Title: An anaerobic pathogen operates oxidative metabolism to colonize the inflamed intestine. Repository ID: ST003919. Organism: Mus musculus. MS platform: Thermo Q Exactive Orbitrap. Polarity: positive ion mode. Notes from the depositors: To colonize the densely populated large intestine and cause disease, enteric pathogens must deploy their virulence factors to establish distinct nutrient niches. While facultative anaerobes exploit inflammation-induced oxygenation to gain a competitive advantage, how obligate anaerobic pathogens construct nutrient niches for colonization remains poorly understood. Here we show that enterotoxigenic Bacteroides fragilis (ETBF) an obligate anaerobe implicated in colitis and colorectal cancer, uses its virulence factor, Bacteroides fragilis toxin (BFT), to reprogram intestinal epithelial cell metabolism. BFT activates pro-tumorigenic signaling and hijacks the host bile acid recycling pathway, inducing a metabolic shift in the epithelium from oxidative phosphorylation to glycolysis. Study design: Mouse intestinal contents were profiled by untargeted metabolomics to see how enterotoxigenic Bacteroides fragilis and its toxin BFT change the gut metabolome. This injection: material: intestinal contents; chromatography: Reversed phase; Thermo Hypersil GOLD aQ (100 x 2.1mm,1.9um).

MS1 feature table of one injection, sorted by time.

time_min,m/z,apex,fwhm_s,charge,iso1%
1.04,261.1193,8.4e5,2,-,-
1.05,115.0632,2.8e6,2,-,-
1.05,357.2243,2.1e6,2,-,-
1.05,203.1026,1.9e6,3,-,-
1.05,189.0871,1.6e6,3,-,-
1.05,305.1091,1.3e6,3,-,-
1.05,333.1766,1.3e6,2,-,-
1.05,333.2130,1.3e6,2,-,-
1.05,164.0919,1.2e6,3,-,-
1.05,210.0976,1.2e6,3,-,-
1.05,113.0708,1.1e6,3,-,-
1.05,342.1404,1.1e6,3,-,-
1.05,325.1604,1.1e6,3,-,-
1.05,215.0696,1.1e6,2,-,-
1.05,277.1223,9.2e5,4,-,-
1.05,128.0177,9.1e5,3,-,-
1.05,244.1404,8.9e5,2,-,-
1.05,185.1285,8.7e5,2,-,-
1.05,271.0535,8.3e5,3,-,-
1.05,229.1296,8.7e6,2,1,11
1.05,319.1247,5.4e6,4,-,-
1.05,157.0609,4.2e6,2,-,-
1.05,376.1461,2.6e6,3,-,-
1.05,131.0533,2.2e6,2,-,-
1.05,328.1059,1.5e6,3,-,-
1.05,278.1532,1.4e6,2,-,-
1.05,339.1397,1.2e6,3,-,-
1.05,652.2289,1.1e6,2,-,-
1.05,482.1979,9.0e5,3,-,-
1.05,266.0870,8.6e5,4,-,-
1.06,249.0717,9.1e6,3,1,8
1.06,231.1452,6.8e6,2,1,12
1.06,287.1349,3.3e6,2,1,12
1.06,306.0930,2.6e6,4,-,-
1.06,159.1129,1.8e6,3,-,-
1.06,264.1189,1.8e6,3,-,-
1.06,317.2183,1.7e6,2,-,-
1.06,174.1182,1.6e6,3,-,-
1.06,179.1159,1.0e6,3,-,-
1.06,244.1292,9.6e5,4,-,-
1.06,152.1050,9.6e5,3,-,-
1.06,276.1190,7.6e6,3,-,-
1.06,133.0738,2.8e6,2,-,-
1.06,310.1131,2.3e6,3,-,-
1.06,221.1132,2.3e6,3,-,-
1.06,363.1145,2.2e6,3,-,-
1.06,494.2093,2.2e6,3,1,23
1.06,88.0761,2.1e6,2,-,-
1.06,245.1356,2.0e6,2,-,-
1.06,329.1566,1.7e6,3,-,-
1.06,303.2025,1.6e6,2,-,-
1.06,198.0973,1.6e6,3,-,-
1.06,407.1771,1.3e6,2,-,-
1.06,347.2287,1.1e6,3,-,-
1.06,490.1765,1.0e6,3,-,-
1.06,275.1236,1.0e6,3,-,-
1.06,304.1139,9.4e5,3,-,-
1.06,257.0743,9.3e5,2,-,-
1.07,246.1084,2.7e6,5,-,-
1.07,281.0801,2.4e6,3,-,-
1.07,218.1136,2.4e6,3,-,-
1.07,369.1503,1.9e6,3,-,-
1.07,218.1248,1.7e6,2,-,-
1.07,202.0710,1.7e6,3,-,-
1.07,260.1241,1.6e6,4,-,-
1.07,173.0422,1.5e6,3,-,-
1.07,390.1617,1.4e6,4,-,-
1.07,286.6918,1.2e6,3,-,-
1.07,336.1035,1.0e6,4,-,-
1.07,214.1299,9.7e5,2,-,-
1.07,585.2877,9.4e5,2,-,-
1.07,378.1333,9.0e5,4,-,-
1.07,476.1611,8.5e5,2,-,-
1.07,249.1557,6.3e6,2,1,10
1.07,162.0761,2.8e6,3,-,-
1.07,255.0975,1.6e6,3,-,-
1.07,375.2237,1.5e6,3,-,-
1.07,360.1498,1.3e6,4,-,-
1.07,112.9997,1.0e6,3,-,-
1.07,208.6527,9.7e5,4,-,-
1.08,148.1332,7.4e6,2,1,9
1.08,70.0651,3.2e6,2,-,-
1.08,249.1081,2.6e6,6,-,-
1.08,203.6097,1.8e6,2,-,-
1.08,220.0816,1.6e6,4,-,-
1.08,245.1132,1.2e6,7,-,-
1.08,406.2117,1.0e6,2,-,-
1.08,261.1081,8.8e5,3,-,-
1.08,191.1027,7.1e6,3,1,8
1.08,204.0867,6.9e6,3,1,7
1.08,377.1301,5.6e6,4,-,-
1.08,269.1131,3.8e6,3,1,10
1.08,104.0707,3.7e6,6,-,-
1.08,222.0972,3.0e6,3,-,-
1.08,351.1760,2.8e6,3,1,20
1.08,171.0764,2.3e6,3,-,-
1.08,198.0874,2.1e6,3,-,-
1.08,320.1451,1.9e6,3,-,-
1.08,359.1559,1.7e6,3,-,-
1.08,143.0816,1.7e6,3,-,-
